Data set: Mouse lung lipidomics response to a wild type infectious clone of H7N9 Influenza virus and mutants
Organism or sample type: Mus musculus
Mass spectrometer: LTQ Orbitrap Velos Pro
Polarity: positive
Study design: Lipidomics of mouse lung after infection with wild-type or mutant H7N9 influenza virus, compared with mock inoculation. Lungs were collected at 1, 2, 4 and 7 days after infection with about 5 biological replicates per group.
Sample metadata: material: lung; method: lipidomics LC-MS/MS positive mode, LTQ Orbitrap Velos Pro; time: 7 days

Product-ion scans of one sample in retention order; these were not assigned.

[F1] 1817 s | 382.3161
>30% at m/z 103.0623; 175.0565; 323.2103; 341.2819; 364.3098.
5-30% at m/z 319.2406; 322.2726; 337.1646; 338.1730; 365.2629.
<5% at m/z 180.9738; 250.3073; 268.1603; 284.2164; 308.2644; 311.3607; 339.1350; 346.2562.

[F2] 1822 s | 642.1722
>30% at m/z 579.1188.
5-30% at m/z 505.1508; 597.1241; 623.4961; 624.3806.
<5% at m/z 341.2458; 356.9753; 430.9268; 561.5699; 563.2029; 580.0989; 584.3817; 625.5869.

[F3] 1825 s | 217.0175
>30% at m/z 154.9878; 157.0313; 173.1247; 175.9908; 199.0768.
5-30% at m/z 111.0392; 115.0358; 143.0410; 145.0928; 147.1004; 161.1031; 175.0629; 199.8854.
<5% at m/z 107.1450; 133.0987; 154.0011; 158.0223; 181.1838.

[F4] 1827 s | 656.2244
>30% at m/z 355.0309; 371.0726; 445.0768; 593.0873.
5-30% at m/z 206.9597; 223.0414.
<5% at m/z 297.0402; 389.0446; 429.0102; 638.3915.

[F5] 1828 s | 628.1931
>30% at m/z 341.2585.
5-30% at m/z 222.9673; 342.2617; 355.1160; 371.0115; 433.0872; 445.2084; 493.4026; 547.4703; 564.5479; 565.3879; 569.3870; 570.4587; 582.4566; 583.4606; 609.6210; 610.5499; 611.4713.

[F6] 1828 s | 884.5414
>30% at m/z 184.0728; 797.5040.
5-30% at m/z 513.2330.
<5% at m/z 123.0375; 142.9494; 391.2803; 433.3403; 456.4976; 511.9488; 794.4158; 866.4130.

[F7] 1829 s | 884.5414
>30% at m/z 797.6176; 866.6189.
5-30% at m/z 483.1661; 509.0851; 699.6154; 821.6510; 848.4775.
<5% at m/z 624.3168; 681.5901; 752.5109; 785.6792; 796.7288; 798.6062; 799.5039; 808.4570; 823.6508; 826.1757; 834.5300.

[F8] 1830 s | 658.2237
>30% at m/z 222.9930; 357.0289; 371.0824; 372.0762; 373.1055; 447.1232; 595.1236.
5-30% at m/z 207.0601; 224.0087; 224.9401; 355.0406; 356.0472; 445.1053; 446.1275; 613.3738; 639.5942; 640.4982; 641.5186.

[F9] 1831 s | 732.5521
>30% at m/z 184.0173.
5-30% at m/z 714.5984; 715.5551.
<5% at m/z 634.5888; 674.3728.

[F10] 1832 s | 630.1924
>30% at m/z 93.0700; 95.0856; 97.1016; 100.1120; 107.0847; 109.1010; 121.1009; 131.0682; 161.1297; 184.0724.
5-30% at m/z 114.8529; 135.1184.

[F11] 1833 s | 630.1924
>30% at m/z 567.4294; 572.5349; 584.6542; 611.4731; 612.4498; 613.5032.
5-30% at m/z 293.2369; 309.2863; 341.3622; 345.1773; 373.1679; 531.4647; 549.5057; 555.5439; 571.4386; 585.4524; 586.3510; 594.7373.

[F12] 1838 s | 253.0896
>30% at m/z 194.9858; 211.0064; 235.0979.
5-30% at m/z 123.1270; 151.0392; 193.0778; 197.1427; 207.1500; 217.1389; 236.0714.
<5% at m/z 97.0957; 136.9621; 169.0629; 175.1529; 179.1170; 180.9009; 209.0533; 225.1394.
